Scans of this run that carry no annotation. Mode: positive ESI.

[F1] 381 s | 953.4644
355.316(100%)
335.070(92%)
597.342(82%)
425.321(59%)
598.341(43%)
615.349(40%)
443.327(32%)
356.320(29%)
261.037(21%)
444.332(12%)
922.022(9%)
189.134(8%)
233.134(7%)
426.338(7%)
585.405(7%)
820.368(7%)
621.664(7%)
409.256(7%)
494.791(6%)
309.174(6%)
419.123(6%)
511.075(6%)
213.128(6%)
866.988(6%)
743.970(6%)
523.309(5%)
737.091(5%)
694.175(5%)
850.769(5%)
579.334(5%)
739.327(5%)
173.017(5%)
461.331(5%)
445.328(5%)
463.183(5%)
651.116(5%)

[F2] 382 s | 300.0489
300.048(100%)
256.070(72%)
266.058(66%)
252.046(43%)
279.149(24%)
281.114(21%)
267.079(20%)
243.101(19%)
171.088(17%)
249.051(17%)
197.133(17%)
228.074(17%)
248.048(17%)
167.989(17%)
287.171(17%)
240.225(15%)
252.265(15%)
256.874(15%)
225.129(14%)
227.064(14%)
241.046(12%)
182.006(12%)
214.168(12%)
186.101(11%)
269.151(11%)
297.772(10%)
172.131(10%)
253.190(8%)
219.057(8%)

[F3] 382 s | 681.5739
385.304(100%)
681.579(81%)
403.311(66%)
386.306(45%)
260.914(31%)
279.266(31%)
412.360(29%)
240.102(28%)
369.278(28%)
661.007(28%)
583.038(26%)
541.426(25%)
348.322(25%)
224.202(25%)
287.062(24%)
577.014(24%)
441.369(24%)
331.255(23%)
430.178(23%)
322.278(23%)
368.272(23%)
196.062(22%)
173.088(22%)
332.911(22%)
489.483(22%)
199.176(22%)
537.143(21%)
407.033(21%)
302.184(21%)
255.165(21%)
540.995(21%)
377.228(20%)
474.144(20%)
675.341(20%)
187.137(20%)
349.284(20%)

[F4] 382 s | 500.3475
401.249(100%)
267.135(50%)
268.140(30%)
281.187(25%)
295.108(24%)
402.240(19%)
345.176(15%)
228.040(14%)
188.057(14%)
225.091(14%)
372.081(13%)
175.104(12%)
403.261(12%)
383.154(12%)
497.483(12%)
251.152(12%)
309.304(12%)
387.216(11%)
200.109(10%)
282.099(10%)
214.980(10%)
252.170(10%)
334.249(9%)
307.022(9%)
211.111(8%)
217.156(8%)
229.087(8%)
195.114(8%)
365.994(8%)
483.305(8%)
435.162(8%)
443.102(8%)
450.107(8%)
266.118(8%)
318.169(7%)
203.140(7%)

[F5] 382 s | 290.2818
249.183(100%)
210.148(97%)
290.280(87%)
198.221(64%)
233.151(33%)
199.219(15%)
264.027(14%)
236.160(14%)
210.091(12%)
190.044(11%)
250.187(11%)
214.050(11%)
241.965(10%)
288.257(10%)
180.109(9%)
281.108(9%)
271.166(9%)
174.090(8%)
175.068(8%)
192.138(8%)
217.120(8%)
234.153(7%)
253.227(6%)
187.078(6%)
231.009(4%)

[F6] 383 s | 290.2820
210.148(100%)
290.278(68%)
198.219(46%)
199.223(33%)
211.154(18%)
249.185(14%)
250.185(8%)
234.980(6%)
233.098(6%)
256.046(6%)
248.167(6%)
231.043(5%)
233.235(5%)
242.248(5%)
288.026(4%)
180.094(4%)
175.110(4%)
235.147(4%)

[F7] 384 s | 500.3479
401.243(100%)
267.134(27%)
402.246(23%)
251.141(7%)
323.200(6%)
173.096(5%)
404.261(4%)
345.186(4%)

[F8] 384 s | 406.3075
307.202(100%)
250.038(21%)
308.206(21%)
229.161(20%)
305.185(13%)
248.116(8%)
251.137(8%)
390.346(8%)
280.263(7%)
223.101(7%)
265.148(7%)
242.006(7%)
312.976(6%)
271.093(6%)
371.144(6%)
359.118(6%)
306.202(6%)
352.145(6%)
391.139(6%)
177.166(6%)
191.025(5%)
223.042(5%)
292.176(5%)
234.041(5%)
344.061(5%)
214.126(5%)
187.112(5%)
278.094(5%)
255.206(5%)
404.326(5%)
347.219(5%)
293.182(4%)
351.197(4%)

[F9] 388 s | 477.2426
477.243(100%)
397.178(29%)
398.181(5%)
168.000(3%)
337.199(2%)
366.884(2%)
399.187(2%)
228.884(2%)
339.157(2%)
212.116(2%)
360.928(2%)
410.198(2%)
408.198(2%)
269.141(2%)
191.142(1%)
202.106(1%)
288.229(1%)
348.219(1%)
398.218(1%)
397.357(1%)
471.116(1%)
193.124(1%)
346.135(1%)
307.127(1%)
337.270(1%)
343.211(1%)

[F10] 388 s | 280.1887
224.127(100%)
280.189(30%)
225.134(12%)
195.089(5%)
194.080(4%)

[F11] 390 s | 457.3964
457.397(100%)
398.323(66%)
380.311(42%)
399.325(23%)
381.320(14%)
282.277(14%)
354.332(11%)
265.251(11%)
400.328(7%)
350.055(7%)
313.270(6%)
205.095(6%)
377.220(6%)
207.094(6%)
382.321(6%)
251.106(5%)
294.196(5%)
257.194(5%)
285.111(5%)
266.265(5%)
312.826(5%)
339.170(5%)
239.104(5%)
277.250(5%)
353.320(5%)
211.137(4%)
225.051(4%)
395.097(4%)
433.147(4%)
314.276(4%)
334.301(4%)
335.309(4%)
218.007(4%)
300.293(4%)
312.111(4%)
289.004(4%)

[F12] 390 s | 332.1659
194.026(100%)
330.317(11%)
250.084(10%)
195.029(10%)
195.872(9%)
313.197(9%)
240.176(8%)
321.107(7%)
330.193(7%)
297.056(7%)
317.206(6%)
277.191(6%)
301.168(6%)
239.109(5%)
239.181(5%)
295.191(5%)
182.011(4%)

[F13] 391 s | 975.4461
813.395(100%)
799.375(81%)
637.326(73%)
800.385(30%)
638.328(27%)
616.347(26%)
975.456(22%)
814.427(21%)
821.422(16%)
734.922(13%)
173.026(12%)
530.034(12%)
303.223(12%)
615.343(12%)
972.424(11%)
485.339(11%)
631.704(10%)
659.378(10%)
415.083(10%)
477.259(10%)
815.391(10%)
511.067(10%)
918.225(9%)
504.252(9%)
281.188(9%)
671.685(9%)
335.075(9%)
801.641(9%)
777.860(9%)
820.377(9%)
409.960(8%)
442.215(8%)
449.019(8%)
771.750(8%)
483.314(8%)
621.214(8%)

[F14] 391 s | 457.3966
457.397(100%)
398.323(62%)
380.315(39%)
399.325(19%)
381.316(12%)
282.275(6%)
354.332(3%)
247.246(3%)
265.249(3%)
400.324(3%)
229.140(3%)
413.419(3%)
439.380(2%)

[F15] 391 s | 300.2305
300.227(100%)
185.131(19%)
225.162(12%)
211.150(10%)
210.143(9%)
213.166(9%)
223.149(9%)
172.120(8%)
281.171(8%)
202.161(8%)
257.228(8%)
253.194(8%)
208.124(7%)
241.161(7%)
224.158(7%)
221.104(7%)
240.234(7%)
284.200(7%)
174.117(7%)
254.193(6%)
225.092(6%)
240.019(6%)
199.152(6%)
265.190(6%)
220.167(5%)
266.191(5%)
198.125(5%)
255.217(5%)
212.234(5%)
226.903(5%)
211.028(5%)
283.296(5%)
192.170(4%)
212.154(4%)
282.273(4%)
298.183(4%)

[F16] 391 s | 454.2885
398.326(100%)
380.314(47%)
313.267(10%)
354.250(9%)
282.273(8%)
353.241(8%)
354.339(8%)
451.233(8%)
381.313(8%)
296.139(7%)
336.324(6%)
439.377(6%)
241.116(5%)
292.091(5%)
205.084(5%)
323.042(5%)
247.242(4%)
377.141(4%)
261.066(4%)
307.008(4%)
352.305(4%)
166.033(4%)
400.244(4%)

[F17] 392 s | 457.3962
457.396(100%)
398.322(51%)
380.313(41%)
399.324(19%)
381.315(7%)
354.334(4%)
282.278(4%)
334.311(3%)
336.318(3%)
211.139(3%)
217.151(3%)
382.315(3%)
265.249(3%)
266.248(2%)
400.339(2%)

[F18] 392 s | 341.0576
223.076(100%)
195.082(50%)
195.105(19%)
251.075(19%)
179.088(16%)
224.082(15%)
323.302(14%)
233.056(14%)
271.152(14%)
191.154(14%)
193.019(12%)
339.223(12%)
194.072(10%)
257.028(10%)
314.956(10%)
238.252(9%)
190.089(9%)
294.177(9%)
321.206(9%)
178.072(8%)
285.332(8%)
323.197(8%)
205.105(8%)
305.144(7%)
244.109(6%)

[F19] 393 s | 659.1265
341.057(100%)
359.066(36%)
279.101(32%)
342.067(27%)
251.070(17%)
319.075(15%)
341.206(14%)
342.147(14%)
280.103(13%)
321.074(12%)
338.104(8%)
343.052(8%)
215.147(8%)
257.112(8%)
657.343(7%)
320.102(7%)
341.172(6%)
364.765(6%)
494.201(6%)
502.127(6%)
629.299(6%)
441.056(6%)
431.197(6%)
516.265(6%)
339.255(6%)
405.087(6%)
279.142(5%)
357.155(5%)
343.216(5%)
429.129(5%)
538.287(5%)
247.212(5%)
307.023(5%)
348.982(5%)
360.943(5%)
339.106(5%)

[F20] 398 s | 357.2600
357.261(100%)
260.021(19%)
232.024(17%)
191.130(14%)
201.132(10%)
337.175(9%)
285.148(9%)
183.120(8%)
192.155(7%)
313.261(7%)
210.069(6%)
304.677(6%)
355.215(6%)
275.029(6%)
311.124(6%)
202.108(6%)
254.210(6%)
214.054(5%)
340.227(5%)
246.969(5%)
286.031(5%)
190.153(5%)
182.116(4%)
326.040(4%)
355.336(4%)
337.210(3%)

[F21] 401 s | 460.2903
443.261(100%)
457.285(85%)
229.141(49%)
458.270(44%)
444.275(41%)
215.126(31%)
167.990(26%)
379.180(24%)
211.132(20%)
315.215(18%)
171.047(17%)
199.161(16%)
259.169(16%)
352.173(16%)
419.163(16%)
427.242(13%)
445.273(13%)
197.116(12%)
343.208(12%)
394.129(12%)
295.208(12%)
419.040(12%)
428.136(12%)
376.188(11%)
421.112(11%)
268.267(11%)
297.217(11%)
460.289(11%)
269.122(10%)
217.177(10%)
361.072(10%)
314.028(10%)
404.226(10%)
261.143(9%)
279.201(9%)
401.172(9%)

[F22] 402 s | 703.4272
211.133(100%)
229.143(79%)
339.178(43%)
563.505(22%)
564.507(18%)
311.217(18%)
357.189(17%)
439.265(15%)
449.223(15%)
421.264(14%)
310.167(12%)
321.171(12%)
245.088(10%)
312.143(10%)
495.053(10%)
589.487(10%)
393.068(10%)
252.237(10%)
284.132(10%)
354.241(9%)
385.118(9%)
212.141(9%)
377.218(9%)
191.143(9%)
282.120(9%)
591.066(9%)
324.170(9%)
404.121(9%)
289.682(8%)
385.277(8%)
471.697(8%)
239.086(8%)
230.114(8%)
464.057(8%)
340.186(8%)
577.202(8%)

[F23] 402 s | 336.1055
191.017(100%)
319.077(65%)
208.170(55%)
320.085(24%)
193.017(22%)
250.157(22%)
212.235(22%)
224.129(17%)
236.073(17%)
293.208(16%)
190.156(14%)
316.105(13%)
273.226(13%)
180.103(13%)
317.205(12%)
321.084(12%)
181.098(10%)
275.213(9%)
288.144(5%)

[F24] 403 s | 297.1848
241.123(100%)
219.139(51%)
253.153(20%)
295.215(19%)
211.106(19%)
207.179(19%)
211.153(17%)
227.153(15%)
177.126(14%)
203.105(14%)
248.962(14%)
242.141(13%)
255.077(12%)
192.151(12%)
284.040(12%)
289.075(12%)
193.112(12%)
285.062(11%)
253.051(6%)

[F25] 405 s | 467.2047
465.245(100%)
198.967(65%)
355.074(37%)
311.087(37%)
467.202(29%)
242.951(26%)
243.964(22%)
233.151(20%)
208.109(19%)
366.934(19%)
240.136(18%)
360.972(18%)
402.872(15%)
411.238(15%)
329.098(14%)
190.120(14%)
243.022(13%)
294.290(13%)
369.224(13%)
355.105(12%)
196.122(12%)
449.125(12%)
266.107(11%)
269.119(11%)
388.379(11%)
303.162(10%)
440.109(10%)
264.144(10%)
347.218(8%)
198.943(8%)
361.208(8%)
464.290(8%)
354.250(6%)
185.089(6%)
197.091(5%)

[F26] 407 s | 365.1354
365.136(100%)
202.130(22%)
199.148(20%)
310.153(17%)
225.065(16%)
210.122(15%)
362.170(13%)
229.001(12%)
363.160(12%)
363.239(12%)
207.132(12%)
209.115(11%)
184.121(11%)
349.426(11%)
282.219(11%)
300.968(11%)
200.064(10%)
299.130(10%)
225.042(10%)
229.146(10%)
280.195(9%)
286.214(9%)
322.755(9%)
349.140(9%)
268.090(9%)
243.103(8%)
199.966(8%)
208.895(8%)
350.327(8%)
185.028(8%)
191.140(8%)
349.221(8%)
287.117(7%)
330.075(7%)
313.088(6%)
207.986(4%)

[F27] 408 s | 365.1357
365.137(100%)
282.228(18%)
327.157(13%)
236.132(12%)
363.297(11%)
246.131(11%)
293.107(10%)
349.181(10%)
309.176(10%)
355.036(9%)
363.230(8%)
285.168(8%)
287.097(8%)
258.030(7%)
363.258(6%)
292.970(6%)
331.219(6%)
259.095(5%)
307.147(4%)

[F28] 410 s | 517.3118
211.133(100%)
229.144(51%)
212.138(15%)
339.180(14%)
439.267(8%)
193.124(6%)
321.166(6%)
421.259(5%)
230.146(5%)

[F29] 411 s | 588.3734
531.199(100%)
229.143(36%)
495.223(30%)
532.207(22%)
533.199(21%)
479.267(21%)
303.115(14%)
586.265(13%)
496.239(12%)
211.132(12%)
285.102(11%)
261.220(10%)
385.194(9%)
390.113(9%)
375.325(8%)
413.142(8%)
453.185(8%)
311.107(8%)
497.226(8%)
322.248(7%)
314.199(7%)
443.244(7%)
495.295(7%)
267.092(7%)
247.154(7%)
286.100(7%)
293.098(7%)
586.451(7%)
424.227(7%)
358.713(6%)
241.215(6%)
585.258(6%)
389.191(6%)
393.237(6%)
339.217(6%)
480.272(6%)

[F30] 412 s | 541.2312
541.231(100%)
495.226(36%)
413.151(17%)
496.226(12%)
285.100(7%)
479.265(7%)
414.152(5%)
303.108(5%)
385.186(4%)
267.093(4%)
168.042(3%)
304.119(3%)
481.263(3%)
480.279(3%)
386.202(2%)
313.100(2%)
497.229(2%)
256.123(2%)
525.210(2%)
268.093(2%)
515.308(2%)
351.077(2%)
203.016(2%)
316.077(2%)
505.236(2%)
248.112(2%)
279.122(2%)
324.270(2%)
185.012(1%)
368.180(1%)
460.105(1%)
477.225(1%)

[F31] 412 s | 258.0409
185.010(100%)
203.024(53%)
239.045(40%)
186.012(40%)
237.005(39%)
187.115(37%)
209.055(37%)
216.132(35%)
203.048(32%)
214.069(30%)
248.980(30%)
183.976(30%)
255.044(30%)
212.245(29%)
200.984(20%)
239.928(14%)

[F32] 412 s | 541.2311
541.231(100%)
495.225(39%)
479.259(13%)
285.102(12%)
303.107(10%)
267.096(10%)
413.147(9%)
385.185(6%)
480.263(6%)
481.261(5%)
496.227(4%)
279.157(4%)
477.227(4%)
171.070(3%)
406.110(3%)
330.172(3%)
538.805(3%)
201.052(3%)
303.169(3%)
303.229(3%)
438.293(3%)
440.251(2%)
414.222(2%)
246.217(2%)
393.183(2%)
395.143(2%)
265.115(2%)
293.191(2%)
299.298(2%)
317.186(2%)
358.130(2%)
361.245(2%)
377.143(2%)
415.141(2%)
290.102(2%)
519.311(2%)

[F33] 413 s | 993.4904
479.261(100%)
480.264(25%)
533.201(20%)
531.204(4%)

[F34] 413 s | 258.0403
229.048(100%)
218.998(92%)
245.217(88%)
185.011(87%)
240.087(85%)
241.035(83%)
191.041(77%)
183.092(66%)
255.073(58%)
221.035(47%)
221.009(44%)
225.055(29%)

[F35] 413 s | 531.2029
495.224(100%)
531.204(73%)
451.330(65%)
324.230(30%)
452.334(20%)
413.147(20%)
285.100(16%)
496.233(16%)
268.171(13%)
303.111(13%)
267.090(13%)
352.222(11%)
370.239(10%)
451.216(9%)
229.141(8%)
497.238(7%)
174.129(7%)
477.217(6%)
385.186(6%)
299.155(5%)
219.118(5%)
224.108(5%)
339.182(4%)
367.182(4%)
419.188(4%)
371.134(4%)
325.230(4%)
309.170(4%)

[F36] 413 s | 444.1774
317.079(100%)
318.078(28%)
345.067(27%)
207.007(19%)
207.990(15%)
399.223(13%)
319.069(10%)
182.009(9%)
315.168(8%)
316.066(8%)
309.124(8%)
362.221(8%)
413.097(8%)
179.999(7%)
214.080(7%)
379.194(7%)
402.210(7%)
234.069(7%)
292.233(7%)
182.997(6%)
217.110(6%)
262.993(6%)
332.212(6%)
337.047(6%)
320.084(6%)
396.142(6%)
331.147(6%)
293.097(6%)
442.297(6%)
277.038(6%)
424.354(6%)
208.991(6%)
276.066(5%)
360.190(5%)
336.091(5%)
346.151(5%)

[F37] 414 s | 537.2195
479.260(100%)
452.336(23%)
480.266(10%)
451.336(7%)
481.269(7%)
480.299(6%)
322.969(6%)
453.342(5%)
268.094(5%)
534.203(5%)
325.310(5%)
241.048(5%)
393.306(5%)
474.264(5%)
495.225(5%)
437.235(5%)
454.331(4%)
496.231(4%)
352.219(4%)
456.182(4%)

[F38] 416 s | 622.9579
322.973(100%)
323.976(45%)
321.184(40%)
324.968(15%)
321.246(15%)
351.308(9%)
260.100(9%)
457.978(9%)
322.182(8%)
481.256(8%)
210.109(7%)
455.970(7%)
388.063(7%)
348.223(7%)
413.976(7%)
249.101(7%)
465.100(7%)
317.224(6%)
324.196(6%)
320.225(6%)
475.990(6%)
318.113(6%)
397.356(6%)
321.123(6%)
325.216(6%)
521.393(6%)
332.152(6%)
369.301(6%)
233.072(5%)
294.151(5%)
387.326(5%)
547.244(5%)
185.095(5%)
554.328(5%)
227.034(5%)
434.165(5%)

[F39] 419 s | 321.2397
188.153(100%)
201.167(100%)
191.150(86%)
257.222(83%)
179.994(81%)
257.113(73%)
279.177(65%)
223.095(62%)
227.088(52%)
319.326(49%)
233.066(46%)
319.133(46%)
319.199(38%)
229.073(34%)
195.110(33%)
209.129(28%)

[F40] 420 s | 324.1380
324.139(100%)
192.011(11%)
289.171(10%)
308.293(10%)
312.094(10%)
265.111(9%)
240.003(8%)
202.078(7%)
211.144(6%)
191.181(5%)
277.241(5%)
231.116(5%)
307.907(3%)

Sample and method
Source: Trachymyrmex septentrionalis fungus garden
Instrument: maXis
Extract: dichloromethane/methanol
Method: C18 reversed phase, ESI, maXis Q-TOF
Material: fungus garden
Project: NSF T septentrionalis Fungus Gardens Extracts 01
